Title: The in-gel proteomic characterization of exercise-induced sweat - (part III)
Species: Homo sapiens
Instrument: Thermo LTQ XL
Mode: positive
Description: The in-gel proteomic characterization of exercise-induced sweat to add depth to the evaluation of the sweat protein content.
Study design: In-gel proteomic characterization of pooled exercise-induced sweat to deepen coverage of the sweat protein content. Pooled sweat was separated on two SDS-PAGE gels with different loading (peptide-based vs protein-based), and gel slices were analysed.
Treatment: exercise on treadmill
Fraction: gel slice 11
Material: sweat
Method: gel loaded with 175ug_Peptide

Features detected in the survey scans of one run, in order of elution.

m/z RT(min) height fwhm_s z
1200.014 36.92 2.2e5 29 2
721.338 36.92 1.1e5 29 -
1201.519 36.92 8.3e4 29 -
935.532 36.92 3.8e4 29 1
864.494 36.92 3.2e4 29 -
819.934 36.92 3.2e4 29 2
517.309 36.92 3.0e4 29 -
630.394 36.92 2.9e4 29 -
1082.600 36.92 2.5e4 29 1
402.282 36.92 1.9e4 38 -
777.462 36.92 1.7e4 29 -
978.022 36.92 1.3e4 58 -
751.349 37.08 3.4e4 48 -
1038.497 37.08 1.6e4 39 -
1353.086 37.08 1.6e4 39 2
951.465 37.08 8.8e3 67 -
1109.536 37.08 8.2e3 39 -
961.967 37.40 1.0e5 58 2
850.417 37.40 3.3e4 29 2
861.408 37.40 2.1e4 48 2
905.432 37.40 1.9e4 39 -
1033.493 37.40 1.9e4 29 1
705.317 37.40 1.7e4 29 -
539.282 37.40 1.3e4 38 -
426.198 37.40 1.1e4 76 -
667.341 37.40 1.0e4 29 -
1006.992 37.56 1.5e4 29 -
458.188 37.72 5.5e4 28 -
1108.555 37.72 5.0e4 38 1
994.512 37.72 4.8e4 38 1
1209.603 37.72 4.0e4 38 1
676.378 37.72 3.4e4 48 -
373.281 37.72 2.3e4 38 -
823.446 37.72 2.2e4 85 -
937.490 37.72 2.2e4 57 -
437.287 37.72 1.7e4 38 -
1191.592 37.72 1.3e4 38 -
430.194 37.72 9.8e3 28 -
1181.604 37.72 8.8e3 48 -
623.351 37.88 3.8e4 47 -
413.240 37.88 3.1e4 47 -
510.267 37.88 2.8e4 56 -
978.500 37.88 1.0e4 85 -
752.395 38.03 4.6e4 56 -
1278.715 38.03 1.8e4 37 -
439.230 38.03 8.6e3 85 -
1022.503 38.65 2.1e5 28 3
838.373 38.65 9.2e4 28 -
1426.674 38.65 2.6e4 47 -
1109.537 39.08 1.3e4 53 -
1210.583 39.08 9.2e3 53 -
1279.726 39.23 6.0e4 28 -
1049.018 39.23 8.7e3 44 -
1104.059 39.38 4.8e4 44 2
1009.534 39.54 9.2e3 76 2
1172.531 39.70 2.6e4 28 -
1058.560 39.70 1.8e4 93 1
802.442 39.70 1.6e4 93 -
729.381 39.70 1.3e4 38 -
1017.043 39.70 1.1e4 93 2
1073.586 39.70 9.5e3 28 -
930.501 39.85 1.3e4 48 -
1041.533 39.85 7.3e3 39 -
359.241 39.85 7.2e3 121 -
1730.063 39.85 7.1e3 118 -
1486.767 40.01 1.4e4 39 -
603.310 40.18 8.8e3 112 -
945.483 40.35 1.1e4 146 -
595.284 40.35 9.0e3 45 -
1057.179 40.46 9.7e3 55 -
1017.506 40.61 1.5e5 29 -
1016.838 40.61 1.0e5 29 -
1008.545 40.61 9.3e4 29 -
1163.596 40.61 8.7e4 45 1
822.378 40.61 8.5e4 29 -
1108.555 40.61 7.2e4 35 1
1045.565 40.61 7.1e4 35 1
1209.603 40.61 6.8e4 35 1
994.512 40.61 5.7e4 45 1
758.416 40.61 5.0e4 45 1
932.481 40.61 4.6e4 64 1
779.954 40.61 4.3e4 35 2
823.447 40.61 4.1e4 45 1
1001.537 40.61 3.8e4 57 2
465.282 40.61 3.8e4 45 1
1201.692 40.61 3.7e4 45 1
997.453 40.61 3.6e4 35 3
937.490 40.61 3.5e4 35 1
458.188 40.61 3.1e4 73 1
676.378 40.61 3.1e4 64 1
951.031 40.61 2.8e4 29 -
845.448 40.61 2.8e4 45 -
1419.678 40.61 2.7e4 29 -
605.304 40.61 2.3e4 35 2
1187.676 40.61 2.3e4 45 -
1431.554 40.61 2.2e4 29 1
1191.592 40.61 2.1e4 54 -
1559.798 40.61 2.0e4 29 1
1314.776 40.61 2.0e4 64 1
590.326 40.61 1.9e4 35 -
1300.760 40.61 1.8e4 29 -
691.330 40.61 1.7e4 55 -
1391.708 40.61 1.7e4 35 -
1115.612 40.61 1.6e4 35 -
437.287 40.61 1.6e4 73 -
491.250 40.61 1.6e4 65 -
894.511 40.61 1.5e4 54 -
1058.581 40.61 1.5e4 48 -
831.942 40.61 1.4e4 38 -
795.452 40.61 1.4e4 54 -
835.696 40.61 1.4e4 29 -
1108.606 40.61 1.4e4 29 -
1284.518 40.61 1.3e4 29 -
804.414 40.61 1.2e4 65 -
376.194 40.61 1.2e4 45 -
1276.681 40.61 1.2e4 48 -
352.198 40.61 1.2e4 55 -
773.447 40.61 1.1e4 29 -
661.363 40.61 1.1e4 95 -
829.488 40.61 1.0e4 113 -
780.402 40.61 1.0e4 67 2
489.278 40.61 9.4e3 64 -
479.178 40.61 8.9e3 74 -
1080.558 40.61 8.5e3 112 -
797.362 40.61 8.4e3 29 -
1108.921 40.61 7.7e3 95 3
833.897 40.61 7.5e3 111 -
1066.543 40.61 7.1e3 95 -
698.293 40.61 7.0e3 57 -
1023.057 40.78 3.0e4 48 2
1156.581 40.93 1.4e4 48 -
539.282 40.93 1.2e4 47 -
876.442 40.93 9.1e3 47 -
1013.495 41.09 3.7e4 28 -
866.427 41.09 2.1e4 38 -
820.867 41.09 1.5e4 38 -
1020.537 41.41 2.3e5 28 -
731.406 41.41 1.1e5 38 -
1089.512 41.41 6.9e4 28 -
778.435 41.41 4.9e4 28 -
1089.847 41.41 4.5e4 28 -
1109.539 41.88 1.3e4 66 -
878.917 41.88 1.1e4 46 -
1210.582 42.04 7.5e3 129 -
1102.600 42.19 7.8e5 27 1
874.488 42.19 4.0e5 27 1
446.261 42.19 2.7e5 27 -
431.177 42.19 2.1e5 27 -
987.573 42.19 2.1e5 27 -
559.345 42.19 2.1e5 27 -
429.234 42.19 1.4e5 27 -
413.167 42.19 1.3e5 27 -
526.250 42.19 9.9e4 27 -
375.224 42.19 9.4e4 27 -
672.429 42.19 8.6e4 46 -
995.046 42.19 2.4e4 27 -
383.229 42.19 1.4e4 37 -
779.369 42.19 1.3e4 94 -
715.446 42.19 9.8e3 56 -
402.247 42.19 8.7e3 37 -
1114.590 42.19 8.4e3 37 -
571.273 42.19 8.0e3 37 -
357.067 42.19 7.3e3 150 -
595.283 42.34 1.0e5 37 1
863.474 42.34 6.5e4 37 1
353.157 42.34 5.9e4 37 -
629.373 42.34 5.4e4 37 1
992.517 42.34 4.9e4 37 1
516.289 42.34 4.0e4 37 1
776.442 42.34 3.4e4 37 1
1139.586 42.34 3.4e4 37 1
855.400 42.34 3.3e4 37 1
466.241 42.34 3.3e4 37 -
997.994 42.34 2.3e4 27 -
438.246 42.34 1.3e4 46 -
1008.484 42.34 1.1e4 37 -
1135.553 42.49 2.3e4 27 2
1559.797 42.80 1.6e4 84 -
1415.558 42.80 1.1e4 46 1
992.455 42.80 1.0e4 37 3
1561.805 42.80 7.4e3 65 -
1163.596 42.96 4.6e4 46 1
784.363 42.96 1.1e4 65 -
1174.566 43.58 3.3e4 38 1
833.395 43.58 1.9e4 38 -
1065.590 43.58 1.8e4 38 -
1060.523 43.58 1.5e4 38 -
1121.528 44.06 5.0e4 29 1
1234.612 44.06 1.8e4 29 -
1470.774 44.06 1.6e4 29 1
1064.505 44.06 1.2e4 29 -
830.405 44.06 8.5e3 77 -
1445.202 44.06 7.1e3 29 -
1211.135 44.23 2.0e4 48 -
383.266 44.84 5.9e4 36 -
871.432 44.84 4.3e4 36 1
968.476 44.84 4.1e4 27 -
969.145 44.84 2.4e4 36 -
496.349 44.84 1.9e4 55 -
1269.639 44.84 1.5e4 36 -
